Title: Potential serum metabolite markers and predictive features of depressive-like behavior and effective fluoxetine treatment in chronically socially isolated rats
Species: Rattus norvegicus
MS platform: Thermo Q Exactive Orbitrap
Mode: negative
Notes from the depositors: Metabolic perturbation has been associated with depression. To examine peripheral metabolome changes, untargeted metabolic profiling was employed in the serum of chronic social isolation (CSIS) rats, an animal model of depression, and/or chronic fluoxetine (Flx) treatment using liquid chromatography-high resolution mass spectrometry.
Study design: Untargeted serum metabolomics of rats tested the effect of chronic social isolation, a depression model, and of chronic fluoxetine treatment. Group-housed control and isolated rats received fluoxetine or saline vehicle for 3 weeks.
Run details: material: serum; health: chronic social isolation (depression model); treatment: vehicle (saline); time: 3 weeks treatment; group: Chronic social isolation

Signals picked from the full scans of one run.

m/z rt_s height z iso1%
68.253 177 6.3e4 - -
79.957 177 5.7e4 - -
218.068 177 5.5e4 - -
243.968 177 5.5e4 - -
149.062 177 5.4e4 - -
170.047 177 4.5e4 - -
293.078 177 4.0e4 - -
174.042 177 3.6e4 - -
82.030 177 2.7e4 - -
531.158 177 2.7e4 - -
289.939 177 2.4e4 - -
99.010 177 2.2e4 - -
258.008 180 5.5e5 - -
179.003 180 4.9e5 - -
233.013 180 4.8e5 - -
279.060 180 3.9e5 1 14
162.057 180 3.3e5 - -
128.032 180 3.0e5 - -
187.026 180 2.8e5 - -
132.869 180 1.7e5 - -
129.034 180 1.5e5 - -
134.867 180 9.5e4 - -
204.088 180 8.9e4 - -
162.041 180 8.2e4 - -
188.057 180 8.0e4 - -
191.032 180 7.3e4 - -
127.998 180 6.2e4 - -
143.036 180 6.2e4 - -
128.075 180 5.6e4 - -
208.066 180 5.4e4 - -
128.045 180 5.2e4 - -
231.088 180 4.5e4 - -
133.047 180 3.7e4 - -
134.062 180 3.7e4 - -
173.094 180 3.5e4 - -
286.980 180 3.2e4 - -
309.174 180 3.1e4 - -
331.086 180 2.7e4 - -
216.052 180 2.7e4 - -
291.937 180 2.6e4 - -
282.044 180 2.5e4 - -
305.124 180 2.4e4 - -
339.200 180 2.3e4 - -
333.119 180 2.3e4 - -
127.016 180 2.2e4 - -
189.951 180 2.0e4 - -
128.943 183 3.9e5 - -
164.052 183 2.8e5 - -
190.073 183 2.0e5 - -
199.073 183 1.7e5 - -
363.166 183 1.6e5 - -
89.002 183 1.2e5 - -
373.150 183 9.5e4 - -
194.014 183 8.9e4 - -
237.044 183 7.3e4 - -
246.099 183 7.0e4 - -
213.014 183 6.5e4 - -
279.091 183 4.6e4 - -
99.046 183 3.3e4 - -
303.108 183 2.7e4 - -
623.417 183 2.0e4 - -
414.096 186 2.5e5 1 19
486.017 186 2.0e5 - -
230.013 186 2.0e5 - -
89.047 186 1.4e5 - -
201.089 186 1.1e5 - -
240.034 186 5.7e4 - -
185.995 186 3.4e4 - -
120.040 190 3.7e5 - -
110.959 190 2.1e5 - -
197.013 190 1.8e5 - -
266.994 190 1.5e5 - -
173.010 190 1.4e5 - -
228.034 190 1.3e5 - -
197.809 190 1.1e5 - -
248.078 190 1.0e5 - -
195.812 190 8.0e4 - -
155.013 190 7.4e4 - -
428.066 190 5.1e4 - -
157.873 190 4.9e4 - -
488.033 190 4.7e4 - -
510.014 190 2.4e4 - -
122.001 190 2.1e4 - -
491.032 193 2.7e5 - -
133.993 193 1.6e5 - -
513.014 193 1.5e5 - -
324.969 193 1.1e5 - -
121.067 193 8.8e4 - -
165.057 193 8.0e4 - -
154.016 193 7.8e4 - -
239.078 193 7.6e4 - -
508.058 193 6.0e4 - -
136.993 193 4.2e4 - -
595.385 193 4.1e4 - -
160.843 193 3.9e4 - -
162.840 193 3.5e4 - -
61.254 193 3.0e4 - -
225.062 193 2.2e4 - -
206.046 196 5.3e5 1 13
489.017 196 1.7e5 - -
112.973 196 9.1e4 - -
287.023 196 7.8e4 - -
510.998 196 7.1e4 - -
224.804 196 6.6e4 - -
73.971 196 5.6e4 - -
89.037 196 5.2e4 - -
543.118 196 3.5e4 - -
113.990 196 1.1e4 - -
316.739 199 2.0e5 - -
318.737 199 9.6e4 - -
281.089 199 6.3e4 - -
247.810 199 5.6e4 - -
333.074 199 4.9e4 - -
247.063 202 4.5e4 - -
163.041 206 4.5e5 - -
96.961 206 1.3e5 - -
333.008 209 5.8e5 - -
257.078 209 5.6e5 - -
152.013 209 5.3e5 - -
230.997 209 5.3e5 - -
115.041 209 5.1e5 - -
149.046 209 4.5e5 - -
496.273 209 4.4e5 1 31
134.050 209 3.8e5 - -
72.993 209 3.6e5 - -
133.015 209 3.6e5 - -
403.197 209 3.5e5 - -
119.040 209 3.5e5 - -
178.052 209 2.8e5 - -
89.047 209 2.8e5 - -
174.078 209 2.7e5 - -
177.078 209 2.7e5 - -
265.147 209 2.7e5 - -
160.062 209 2.7e5 - -
117.057 209 2.6e5 - -
325.184 209 2.4e5 - -
203.057 209 2.4e5 - -
83.025 209 2.3e5 - -
164.036 209 2.3e5 - -
201.023 209 2.2e5 - -
146.062 209 2.0e5 - -
159.067 209 1.7e5 - -
200.057 209 1.6e5 - -
311.168 209 1.6e5 - -
134.055 209 1.6e5 - -
96.010 209 1.5e5 - -
579.390 209 1.5e5 - -
108.023 209 1.5e5 - -
343.139 209 1.4e5 - -
144.924 209 1.4e5 - -
203.002 209 1.4e5 - -
105.020 209 1.3e5 - -
512.269 209 1.3e5 - -
140.987 209 1.3e5 - -
119.042 209 1.2e5 - -
178.881 209 1.2e5 - -
130.931 209 9.9e4 - -
205.036 209 9.8e4 - -
253.035 209 9.2e4 - -
131.039 209 8.1e4 - -
84.991 209 7.0e4 - -
166.016 209 5.2e4 - -
138.021 209 4.8e4 - -
75.009 212 5.9e5 - -
79.957 212 5.2e5 - -
284.968 212 5.0e5 - -
145.052 212 4.6e5 - -
199.073 212 4.4e5 - -
71.014 212 4.2e5 - -
116.930 212 4.0e5 - -
453.176 212 3.5e5 - -
255.992 212 2.9e5 - -
171.984 212 2.7e5 - -
131.036 212 2.7e5 - -
100.935 212 2.5e5 - -
345.155 212 2.3e5 - -
142.052 212 1.7e5 - -
131.073 212 1.7e5 - -
130.052 212 1.6e5 - -
101.025 212 1.5e5 - -
166.052 212 1.5e5 - -
688.937 212 1.2e5 - -
135.031 212 1.0e5 - -
198.023 212 9.6e4 - -
175.062 212 9.2e4 - -
69.009 212 5.5e4 - -
216.964 215 5.8e5 - -
210.009 215 5.5e5 - -
147.031 215 4.5e5 - -
217.002 215 4.5e5 - -
99.010 215 3.3e5 - -
79.958 215 2.6e5 - -
119.032 215 1.9e5 - -
120.902 215 1.5e5 - -
221.012 215 1.3e5 - -
63.992 215 1.2e5 - -
195.043 215 1.2e5 - -
136.893 215 1.1e5 - -
132.047 215 1.1e5 - -
89.035 215 8.8e4 - -
